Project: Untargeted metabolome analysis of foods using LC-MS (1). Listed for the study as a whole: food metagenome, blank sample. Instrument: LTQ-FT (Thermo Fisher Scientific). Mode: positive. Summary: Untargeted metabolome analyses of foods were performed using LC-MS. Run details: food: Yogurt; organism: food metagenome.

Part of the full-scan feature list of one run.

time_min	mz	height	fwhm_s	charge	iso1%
34.49	747.088	7.6e4	53	-	-
34.49	673.216	5.7e4	57	-	-
34.49	542.198	5.1e4	21	-	-
34.56	843.091	1.3e5	48	-	-
34.56	542.240	8.4e4	21	-	-
34.56	632.848	7.7e4	17	-	-
34.56	519.930	5.7e4	21	-	-
34.56	480.489	4.5e4	52	-	-
34.63	733.576	2.6e5	26	1	16
34.63	848.379	2.4e5	26	-	-
34.63	477.748	2.4e5	26	2	50
34.63	611.648	2.2e5	26	3	56
34.63	611.481	2.2e5	26	3	79
34.63	916.968	9.9e4	17	-	-
34.70	733.776	3.2e5	26	-	-
34.70	733.974	2.8e5	26	-	-
34.70	733.373	1.7e5	26	1	43
34.70	734.176	1.7e5	26	-	-
34.70	611.313	1.1e5	26	-	-
34.77	784.648	2.7e5	22	2	61
34.77	784.899	2.6e5	22	-	-
34.77	684.357	2.4e5	41	2	127
34.77	747.889	1.8e5	17	2	53
34.77	784.399	1.6e5	22	1	57
34.77	626.562	8.2e4	13	-	-
34.77	557.280	6.9e4	17	-	-
34.85	868.334	3.0e5	26	1	46
34.85	927.476	2.6e5	26	1	52
34.85	595.518	2.4e5	13	-	-
34.85	551.326	2.0e5	17	-	-
34.85	623.689	1.6e5	13	-	-
34.85	747.638	1.3e5	17	2	117
34.85	627.064	1.1e5	17	-	-
34.85	780.425	9.7e4	27	3	120
34.85	595.920	6.5e4	18	-	-
34.85	912.137	5.9e4	27	-	-
34.85	753.314	4.8e4	22	-	-
34.92	659.826	3.1e5	18	-	-
34.92	585.823	2.8e5	27	2	45
34.92	731.416	2.7e5	27	3	113
34.92	585.572	2.5e5	22	2	71
34.92	941.850	2.2e5	13	-	-
34.92	659.325	2.2e5	18	1	49
34.92	744.137	1.7e5	23	2	45
34.92	912.812	7.3e4	31	-	-
34.92	690.755	5.2e4	22	-	-
34.92	677.333	4.3e4	22	-	-
34.99	643.843	7.5e4	46	-	-
35.07	845.354	1.9e5	23	-	-
35.07	818.392	1.7e5	19	1	39
35.07	825.679	1.6e5	19	-	-
35.07	861.928	1.5e5	23	-	-
35.07	742.358	1.5e5	19	-	-
35.07	616.103	1.4e5	19	-	-
35.07	986.751	1.3e5	24	2	188
35.07	825.928	1.1e5	19	-	-
35.07	644.343	9.8e4	24	-	-
35.07	1051.230	8.9e4	19	-	-
35.07	644.096	8.8e4	37	-	-
35.07	1024.010	8.8e4	23	-	-
35.07	826.181	6.5e4	19	-	-
35.07	492.884	5.7e4	19	-	-
35.07	1023.752	5.0e4	23	2	93
35.15	610.112	3.3e5	19	-	-
35.15	857.691	2.8e5	23	2	63
35.15	371.530	2.5e5	19	-	-
35.15	781.863	2.3e5	23	-	-
35.15	987.002	2.1e5	28	2	94
35.15	762.637	2.0e5	19	-	-
35.15	857.440	1.8e5	24	2	152
35.15	861.676	1.3e5	33	2	84
35.15	782.364	1.1e5	23	-	-
35.15	644.545	7.9e4	33	-	-
35.15	1093.906	6.7e4	19	3	200
35.15	708.378	6.4e4	32	-	-
35.15	644.739	6.2e4	23	-	-
35.15	862.432	4.7e4	24	-	-
35.15	644.937	4.5e4	24	-	-
35.23	789.164	1.7e5	33	-	-
35.23	795.395	1.3e5	19	-	-
35.23	628.331	1.2e5	19	-	-
35.23	662.997	1.1e5	19	-	-
35.23	576.238	1.1e5	24	-	-
35.23	477.198	1.1e5	28	-	-
35.23	795.198	9.2e4	24	-	-
35.23	699.121	6.1e4	33	-	-
35.31	662.601	2.8e5	28	-	-
35.31	883.128	7.1e4	38	3	130
35.38	934.968	3.3e5	28	-	-
35.38	934.719	2.4e5	24	2	75
35.38	934.466	1.8e5	33	1	86
35.38	1040.197	1.6e5	28	3	186
35.38	902.708	1.5e5	24	-	-
35.38	902.460	1.2e5	28	2	76
35.38	592.759	8.8e4	28	2	59
35.38	695.374	6.2e4	52	-	-
35.38	695.118	6.0e4	38	-	-
35.38	1148.557	3.9e4	28	-	-
35.38	902.212	3.6e4	51	-	-
35.46	912.471	2.5e5	19	-	-
35.46	449.730	2.2e5	19	2	40
35.46	723.613	1.4e5	24	-	-
35.46	569.058	1.1e5	33	-	-
35.46	877.932	1.0e5	14	-	-
35.46	723.362	9.3e4	19	2	73
35.46	568.807	6.3e4	38	2	103
35.46	758.414	4.8e4	24	-	-
35.54	686.856	2.1e5	28	-	-
35.54	997.381	1.5e5	28	-	-
35.54	686.603	1.4e5	38	-	-
35.54	622.338	9.5e4	42	2	46
35.54	946.492	9.3e4	24	-	-
35.54	841.425	9.1e4	47	-	-
35.54	915.136	7.6e4	19	3	130
35.54	622.086	5.7e4	33	2	120
35.54	946.741	5.0e4	28	2	82
35.62	822.184	3.3e5	24	-	-
35.62	739.887	3.1e5	33	2	122
35.62	1013.758	2.4e5	19	-	-
35.62	1013.507	2.2e5	28	2	78
35.62	1020.516	2.2e5	33	-	-
35.62	1019.512	1.9e5	38	-	-
35.62	976.996	1.4e5	28	-	-
35.62	1014.265	1.2e5	19	-	-
35.62	1094.905	9.7e4	61	3	126
35.62	986.519	9.5e4	42	-	-
35.62	1059.517	9.3e4	33	-	-
35.62	977.251	9.0e4	24	-	-
35.62	694.872	4.1e4	24	-	-
35.70	687.359	2.9e5	19	-	-
35.70	566.039	2.8e5	14	-	-
35.70	318.202	2.3e5	19	-	-
35.70	933.830	2.1e5	28	-	-
35.70	1137.924	1.6e5	24	-	-
35.70	1138.254	1.6e5	28	-	-
35.70	712.853	1.2e5	19	2	67
35.70	1138.587	9.1e4	28	-	-
35.70	713.106	8.6e4	24	-	-
35.70	1095.583	7.1e4	33	-	-
35.70	1138.911	5.6e4	38	-	-
35.78	812.457	1.2e5	24	-	-
35.78	1090.784	8.5e4	43	-	-
35.78	1060.796	5.7e4	38	-	-
35.86	1193.627	2.8e5	19	3	201
35.86	800.900	1.6e5	24	-	-
35.86	1242.979	1.5e5	14	-	-
35.86	1243.308	1.4e5	19	-	-
35.86	731.742	1.2e5	19	-	-
35.86	613.814	9.5e4	43	-	-
35.86	1059.530	9.3e4	57	-	-
35.86	1097.035	9.2e4	43	-	-
35.86	959.679	6.7e4	87	-	-
35.86	724.373	6.4e4	38	-	-
35.86	717.381	5.6e4	28	-	-
35.86	1097.305	5.3e4	24	-	-
35.86	481.130	5.1e4	52	-	-
35.86	695.613	4.7e4	57	-	-
35.86	1091.296	4.6e4	28	-	-
35.86	898.946	3.7e4	33	-	-
35.93	641.943	2.7e5	19	-	-
35.93	659.575	2.7e5	19	-	-
35.93	1060.032	2.5e5	43	-	-
35.93	659.324	2.2e5	19	2	118
35.93	534.786	2.1e5	19	-	-
35.93	534.619	1.9e5	19	3	87
35.93	1059.778	1.8e5	38	2	104
35.93	801.675	1.8e5	14	-	-
35.93	843.400	1.7e5	19	-	-
35.93	716.977	8.0e4	24	-	-
35.93	750.202	7.9e4	103	-	-
35.93	717.175	6.7e4	19	-	-
35.93	516.970	6.6e4	107	-	-
35.93	561.193	6.4e4	88	-	-
35.93	747.086	6.1e4	86	-	-
35.93	610.564	5.1e4	98	-	-
36.01	888.961	3.1e5	19	2	95
36.01	552.813	1.6e5	19	-	-
36.01	979.498	1.5e5	43	-	-
36.01	1060.534	1.2e5	47	-	-
36.01	962.240	7.2e4	33	-	-
36.01	560.320	6.2e4	103	-	-
36.01	518.835	5.7e4	62	-	-
36.01	986.506	5.4e4	28	-	-
36.01	460.363	4.9e4	48	-	-
36.09	673.085	3.2e5	14	-	-
36.09	539.200	2.2e5	14	-	-
36.09	737.349	1.7e5	38	-	-
36.09	979.251	9.5e4	38	2	119
36.09	950.486	9.4e4	19	-	-
36.09	324.207	3.3e4	232	-	-
36.17	873.937	2.2e5	29	2	162
36.17	958.819	1.4e5	38	3	142
36.17	964.827	9.2e4	101	-	-
36.25	937.187	3.1e5	14	-	-
36.25	968.744	2.0e5	24	1	75
36.25	952.473	1.9e5	24	2	87
36.25	975.502	1.0e5	19	-	-
36.25	952.226	8.5e4	24	-	-
36.33	915.712	3.0e5	24	2	81
36.33	864.436	2.9e5	19	-	-
